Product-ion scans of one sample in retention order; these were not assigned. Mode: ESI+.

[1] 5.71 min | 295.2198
90.9750  23;
125.1018  13;
153.1402  11;
155.0717  19;
191.1326  19;
226.9532  21;
243.1824  19;
246.0645  18;
255.1205  17;
259.1753  12;
261.1957  12;
277.1644  15;
277.2108  41;
279.1999  12;
293.2035  16;
295.2215  100

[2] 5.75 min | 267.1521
133.1016  15;
155.1068  18;
165.1643  20;
173.0960  16;
207.0557  20;
249.1846  18;
249.2219  16;
251.1939  24;
263.9773  14;
267.1525  100

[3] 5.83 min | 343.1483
105.0018  2;
105.0355  12;
106.0322  4;
107.0152  3;
162.9738  3;
163.0763  100;
164.0779  17;
303.9211  2;
323.1443  2;
325.1475  3;
325.2358  3;
325.2574  2;
326.9838  2;
327.1848  4;
332.3239  2;
341.1570  2;
341.2585  3;
341.2832  3

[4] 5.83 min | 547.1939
104.1025  3;
161.0825  2;
221.1514  2;
227.1370  3;
233.0764  28;
234.0874  7;
261.0982  4;
263.1386  3;
289.1216  2;
337.0114  3;
337.1022  100;
338.0369  3;
338.1002  13;
339.1264  3;
401.2043  2;
545.1570  2;
545.3232  2

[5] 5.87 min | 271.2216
97.1015  36;
105.0676  79;
107.0779  67;
115.1154  72;
123.0720  79;
123.1116  31;
123.1257  79;
125.1213  34;
150.1338  100;
167.1488  83;
189.1293  81;
235.2158  74;
253.2162  81

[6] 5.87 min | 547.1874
212.0203  3;
233.0793  11;
234.0845  3;
237.2114  3;
269.2382  3;
311.1777  2;
313.1709  3;
334.2523  3;
337.1032  100;
338.1049  20;
339.1089  4;
339.1538  4;
342.2067  3;
344.3539  4;
353.1831  3;
405.2519  4;
545.3238  3;
545.3577  6

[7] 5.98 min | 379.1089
105.0323  95;
106.0334  29;
151.0951  27;
163.0331  28;
163.0725  100;
163.8324  18;
164.0819  32;
164.1070  10;
165.0758  17;
177.1053  16;
202.0185  23;
207.0460  25;
237.0248  27;
279.1807  25;
316.1820  16;
325.1829  20;
376.8669  13;
377.2335  23

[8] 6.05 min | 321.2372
85.0970  68;
138.8604  24;
161.1376  100;
183.1063  66;
193.1233  75;
215.0258  87;
219.0105  83;
301.8506  25;
302.1689  65;
303.2234  89;
319.1477  45

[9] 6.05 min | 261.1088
93.0746  42;
190.1597  7;
245.2238  100

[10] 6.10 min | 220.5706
105.0151  13;
105.0322  32;
163.0748  100;
164.0741  14;
212.9878  15;
216.0215  6

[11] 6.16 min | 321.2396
161.1333  2;
179.1855  2;
180.1368  1;
193.1316  2;
197.1307  1;
199.1665  2;
211.1479  2;
218.1252  2;
235.1493  1;
245.2303  2;
263.2166  2;
272.2071  1;
282.2552  2;
303.1942  1;
303.2216  3;
319.1803  2;
319.2263  4;
321.2372  100

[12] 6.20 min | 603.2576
131.0740  8;
133.0851  8;
165.0930  9;
173.1059  5;
177.0948  8;
259.1648  7;
261.0573  5;
261.1054  12;
291.2336  6;
317.2380  6;
335.2436  6;
365.0209  6;
365.0488  11;
365.1336  100;
366.1446  24;
543.3185  6;
600.4600  14;
601.4589  15

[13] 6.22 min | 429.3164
91.0574  2;
111.0805  2;
125.0426  3;
134.0906  2;
161.1341  3;
177.1634  3;
193.0792  3;
201.1403  2;
221.1358  2;
227.1610  2;
233.1838  3;
263.1957  2;
268.0115  2;
370.3172  3;
393.2604  2;
411.3043  2;
427.3075  3;
429.3170  100

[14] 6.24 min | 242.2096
84.1084  2;
89.0569  6;
95.0816  7;
101.0618  4;
111.0804  5;
135.1139  3;
146.0885  3;
168.9949  2;
181.1609  6;
183.1744  66;
184.1534  5;
184.1768  13;
201.1399  4;
201.1799  100;
202.1843  10;
219.1845  16;
242.2056  5

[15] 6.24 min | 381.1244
82.9449  18;
85.1005  11;
137.1307  11;
195.0854  12;
195.1298  12;
203.1190  9;
227.2099  16;
229.0639  10;
261.1060  70;
262.1110  31;
275.1555  14;
323.0849  9;
363.2797  12;
363.3251  29;
364.3018  9;
377.1880  16;
379.1584  23;
381.1289  100

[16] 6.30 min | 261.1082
150.1192  3;
196.9520  2;
219.1233  8;
219.1713  2;
237.1250  4;
261.1086  100

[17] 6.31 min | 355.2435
111.1088  31;
127.1028  32;
167.0224  13;
177.0868  37;
183.1336  39;
244.2236  40;
245.1047  32;
250.1556  45;
261.0227  35;
297.1595  27;
331.1527  24;
331.3003  38;
335.1182  27;
335.1403  30;
335.2657  22;
353.1575  49;
353.2599  100;
353.3012  29

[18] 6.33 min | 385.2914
110.0874  3;
137.0887  2;
163.0666  2;
184.1220  1;
221.1718  3;
240.1483  2;
305.2549  2;
325.2855  3;
383.2045  4;
385.2893  100

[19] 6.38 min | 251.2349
78.0731  5;
95.0862  15;
141.1284  16;
169.1494  17;
177.1647  14;
181.1029  17;
225.2250  32;
233.2165  13;
235.7714  5;
246.9353  5;
251.2324  100

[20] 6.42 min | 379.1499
99.0799  19;
158.1023  13;
159.1188  10;
195.1138  10;
227.1873  13;
229.1891  9;
307.1176  10;
319.2130  15;
341.1993  9;
354.1263  15;
357.1824  12;
363.2899  13;
363.3143  20;
371.1995  14;
377.2308  10;
377.2766  10;
377.3053  20;
379.1444  100

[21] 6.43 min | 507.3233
133.0880  15;
149.0393  5;
163.0299  6;
183.2227  6;
221.1416  9;
233.0587  6;
239.1404  7;
257.1239  5;
265.1743  6;
271.2640  11;
298.2377  7;
328.1623  6;
337.2612  5;
375.1891  10;
442.2798  6;
467.3009  6;
505.3064  7;
507.3260  100

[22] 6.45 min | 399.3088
105.0350  8;
159.1185  2;
163.0366  2;
163.0741  22;
164.0730  2;
169.0188  3;
187.0195  4;
197.0015  5;
214.9885  2;
221.1368  2;
223.0908  2;
236.8803  3;
253.1692  2;
271.0716  4;
284.1943  4;
397.2504  6;
397.2941  16;
399.3063  100

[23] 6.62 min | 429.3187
111.1146  2;
117.0836  2;
133.0804  2;
174.0758  2;
175.1125  3;
177.1116  7;
185.1577  2;
197.0971  2;
199.1365  2;
217.1138  2;
248.2506  2;
258.2130  2;
283.1741  2;
392.1211  2;
411.3492  3;
427.2859  3;
427.3147  4;
429.3142  100

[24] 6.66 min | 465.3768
89.0483  12;
89.0631  13;
109.1006  14;
131.0706  13;
133.0851  76;
177.1081  71;
183.2121  17;
195.1228  18;
221.1376  28;
239.1857  12;
261.1741  12;
271.2619  18;
283.1711  100;
284.1801  19;
429.3505  10;
451.3192  11;
463.3070  22;
465.3714  77

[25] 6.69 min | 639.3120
133.0820  3;
325.1949  100;
326.1429  3;
326.2006  24;
327.2007  4;
336.9954  3;
337.1044  90;
338.1075  11;
459.2769  3;
637.4247  2

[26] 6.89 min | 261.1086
229.0608  2;
261.1060  100

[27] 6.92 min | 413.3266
85.0581  55;
97.0791  80;
110.1044  55;
141.1696  52;
157.1056  68;
174.0519  100;
175.0232  60;
199.1566  53;
233.1960  60;
247.2459  86;
255.2111  53;
277.2144  69;
347.2136  57;
364.1689  63;
370.2852  54;
391.0486  62;
411.2021  62;
411.3640  71

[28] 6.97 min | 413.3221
123.0482  4;
163.1535  3;
178.1039  3;
182.1037  2;
185.1333  2;
195.1003  2;
195.1353  3;
230.0086  3;
279.1821  2;
287.2733  3;
393.3537  3;
394.2917  2;
395.3168  5;
397.3457  3;
411.2732  3;
411.3106  3;
411.3626  7;
413.3233  100

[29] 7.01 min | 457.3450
123.1120  6;
199.1692  4;
213.0968  3;
214.1103  3;
219.1765  3;
233.0826  6;
233.2046  3;
239.2276  4;
241.1310  3;
245.2188  4;
261.1654  3;
317.2101  4;
337.0952  5;
399.1943  3;
439.3190  3;
441.3018  3;
455.3375  6;
457.3488  100

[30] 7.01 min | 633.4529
203.0340  3;
262.1059  3;
319.2064  3;
337.0995  14;
338.1267  3;
339.2146  3;
347.2609  3;
361.2408  3;
394.1783  3;
421.2580  3;
450.3602  3;
496.2739  3;
508.2016  3;
627.0461  4;
630.2396  6;
631.4295  6;
631.5175  3;
633.4488  100

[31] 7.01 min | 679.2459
337.1036  44;
338.1054  14;
365.1347  100;
366.1355  17;
367.1389  4;
677.3519  5;
677.4807  15

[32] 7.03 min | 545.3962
117.0927  3;
233.0761  5;
233.1005  2;
244.1686  2;
253.2579  2;
261.1060  3;
301.0446  2;
307.1432  2;
329.2672  2;
337.1043  47;
338.1091  10;
365.1290  2;
450.7516  3;
458.3166  2;
501.3582  2;
503.3585  2;
542.4706  3;
545.4002  100

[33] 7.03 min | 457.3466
99.0130  5;
171.1213  3;
177.0922  4;
177.1559  4;
199.1533  3;
203.1365  3;
203.1625  4;
207.1783  3;
215.1625  3;
227.1061  3;
229.0739  4;
231.1192  4;
271.0782  5;
281.1567  4;
325.2357  3;
437.3307  6;
455.3260  7;
457.3475  100

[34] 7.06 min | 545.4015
117.0862  5;
169.1154  3;
233.0806  8;
233.1178  3;
252.0806  4;
267.1242  2;
268.1614  3;
319.2401  2;
325.2071  3;
337.1008  48;
338.1075  6;
349.2024  2;
365.1594  4;
426.3206  2;
447.3114  3;
542.3224  2;
543.5342  3;
545.3959  100

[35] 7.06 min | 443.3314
124.1150  56;
233.0764  76;
234.1470  64;
243.0420  72;
243.0868  94;
269.1972  61;
271.0628  78;
275.2338  59;
283.2569  57;
285.1781  63;
355.2009  98;
355.2234  64;
407.3176  100;
423.3442  99;
427.3547  91;
441.1619  73;
441.2890  97;
441.3143  83

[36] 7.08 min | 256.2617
97.0627  6;
97.0903  4;
102.0863  4;
111.0846  4;
115.1437  4;
143.1423  4;
151.1342  4;
153.1394  4;
157.1227  4;
163.0777  6;
185.1515  4;
195.1746  5;
196.1705  4;
215.1344  5;
219.2064  10;
237.1207  4;
237.2205  16;
256.2620  100

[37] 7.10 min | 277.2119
261.3748  12;
277.2136  100

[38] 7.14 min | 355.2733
119.0847  16;
141.1304  21;
158.9769  14;
181.1371  18;
213.1918  19;
247.2379  15;
313.3020  15;
331.3022  32;
337.2082  6;
338.2739  12;
349.3063  28;
353.0883  10;
353.1574  14;
353.2655  100

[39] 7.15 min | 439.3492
109.1105  14;
189.1651  17;
191.1724  100;
201.1577  14;
203.1843  45;
205.1853  29;
217.1868  14;
247.1664  13;
249.1908  32;
250.1792  21;
265.2112  15;
266.1456  15;
273.2438  15;
277.2267  15;
293.2430  17;
373.3073  18;
437.2958  20;
439.3503  49

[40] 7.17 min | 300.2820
137.1339  75;
167.1517  35;
173.0629  100;
177.1598  25;
181.0875  74;
199.1881  100;
233.0857  89;
247.2688  29;
255.2550  80;
272.2823  74;
282.2592  66;
282.2895  34

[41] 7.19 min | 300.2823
86.8721  13;
97.0928  12;
132.0721  11;
149.1008  18;
155.1642  8;
191.1832  17;
228.1162  12;
247.2363  18;
253.1810  3;
255.2591  13;
281.1845  19;
281.2207  9;
282.2589  20;
284.1628  14;
285.2271  7;
300.2832  100

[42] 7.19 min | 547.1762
95.0859  5;
156.1195  6;
167.0284  5;
187.1366  4;
233.0344  5;
233.0738  11;
261.1161  5;
267.0803  5;
282.0471  6;
337.0187  6;
337.1028  100;
337.9996  4;
338.0580  6;
338.0998  14;
528.3770  5;
545.1778  5;
545.3547  11;
545.4042  26

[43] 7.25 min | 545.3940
91.0562  3;
215.1312  3;
221.1254  2;
233.0492  4;
233.0751  8;
266.1190  2;
307.1834  2;
311.1465  3;
315.1940  2;
337.0986  45;
338.0729  2;
338.1095  3;
340.3067  2;
362.2380  3;
427.3540  2;
525.4040  2;
527.2638  2;
545.4006  100

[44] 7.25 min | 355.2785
131.9655  7;
158.9879  7;
187.1537  8;
216.9174  7;
247.0767  9;
247.2321  12;
249.2556  8;
261.2315  10;
265.2502  12;
301.2753  9;
319.2787  9;
331.2988  16;
331.3204  13;
332.2908  8;
353.0893  8;
353.2373  8;
353.2721  14;
355.2824  100

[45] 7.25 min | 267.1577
100.1103  34;
121.0287  100;
249.1194  48;
249.2159  77;
251.1533  54

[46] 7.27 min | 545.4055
101.0706  3;
214.1257  4;
233.0466  4;
233.0798  21;
234.0816  4;
243.1037  5;
261.1082  4;
289.2193  4;
321.2478  5;
333.2167  5;
337.1049  85;
338.1096  10;
351.2108  4;
353.2586  5;
397.1653  4;
479.3595  5;
531.2880  4;
545.4048  100

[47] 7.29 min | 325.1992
111.0925  9;
123.1143  8;
139.1287  7;
165.1289  9;
181.1290  6;
208.1801  5;
213.1269  7;
224.1867  10;
266.9864  7;
271.2394  9;
285.2669  5;
289.2813  7;
307.1586  7;
307.2403  5;
307.2981  7;
323.1909  5;
323.2480  8;
325.1963  100

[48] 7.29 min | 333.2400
131.0798  13;
149.0256  10;
149.0580  100;
150.0622  28;
152.9232  15;
161.1878  3;
167.1253  13;
275.1038  4;
289.1610  8;
315.1287  23;
331.1246  19;
331.2202  24

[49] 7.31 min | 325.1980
105.0576  12;
153.1262  11;
157.0771  15;
159.1119  3;
167.1448  12;
171.0348  12;
196.9155  5;
209.1064  12;
213.1623  9;
229.1581  12;
232.1460  9;
289.0890  8;
291.2420  9;
318.1941  9;
323.1493  8;
323.1949  13;
323.2585  22;
325.1998  100

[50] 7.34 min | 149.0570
105.0095  7;
105.0334  31;
149.0556  100

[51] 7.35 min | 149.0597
105.0348  100;
121.0282  59

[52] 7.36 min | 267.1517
198.1522  16;
249.1474  12;
267.1534  100

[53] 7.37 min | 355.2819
95.0143  9;
103.0502  7;
111.0596  10;
116.8675  11;
131.0805  5;
135.0778  8;
164.9270  9;
197.1711  11;
261.2133  7;
280.2015  8;
315.1777  5;
331.2913  20;
333.3156  9;
335.2460  7;
335.8769  5;
339.3468  7;
353.2750  14;
355.2812  100

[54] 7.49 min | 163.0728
105.0383  22;
163.0739  100

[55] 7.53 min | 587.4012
149.1048  3;
163.1127  3;
173.1082  2;
175.1406  4;
220.1313  3;
231.1493  3;
262.7165  3;
285.1507  3;
349.2615  3;
365.0971  3;
367.3257  3;
389.1790  2;
409.1790  2;
411.3611  12;
488.3643  4;
543.2862  2;
585.4341  5;
587.4074  100

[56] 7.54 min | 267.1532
107.0840  100;
193.1002  78

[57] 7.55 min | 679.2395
133.0923  2;
157.1264  2;
160.0848  2;
243.1352  2;
250.0910  2;
336.9845  3;
337.0247  2;
337.1017  49;
338.1142  11;
339.0879  2;
365.1350  100;
366.1395  21;
367.1415  9;
677.3671  6;
677.4383  7

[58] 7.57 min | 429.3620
123.1163  46;
149.0821  53;
161.1302  43;
179.1039  37;
189.1678  42;
196.1213  44;
197.1382  38;
199.1407  41;
225.1321  37;
284.8173  44;
303.2347  58;
326.3026  38;
395.3214  42;
411.3677  89;
412.3598  39;
413.3842  68;
427.2763  41;
427.3460  100

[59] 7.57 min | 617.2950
95.0820  11;
173.1425  10;
177.0206  13;
179.0541  11;
191.1014  9;
259.0223  17;
269.1401  11;
277.0357  10;
315.0814  18;
337.0582  15;
337.1070  100;
338.1120  24;
339.2813  9;
551.3002  9;
577.3809  10;
614.4197  11;
615.3261  13;
615.4296  57

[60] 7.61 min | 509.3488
83.0812  14;
205.0629  17;
213.1283  12;
233.0838  14;
267.0893  10;
275.1711  10;
333.2090  11;
363.1724  14;
407.3375  9;
467.3499  14;
471.3346  9;
484.3442  19;
506.3051  14;
506.3537  13;
507.2457  14;
507.3149  46;
507.3461  30;
509.3506  100

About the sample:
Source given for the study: environmental samples
Mass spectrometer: maXis
Study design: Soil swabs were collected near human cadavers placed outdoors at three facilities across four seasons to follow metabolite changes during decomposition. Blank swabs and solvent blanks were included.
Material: soil swab near human cadaver
Setting: temperate forest facility
Method: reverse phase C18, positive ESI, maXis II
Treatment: cadaver decomposition
Title: Postmortem interval prediction using metabolomics - Soil samples during body decomposition
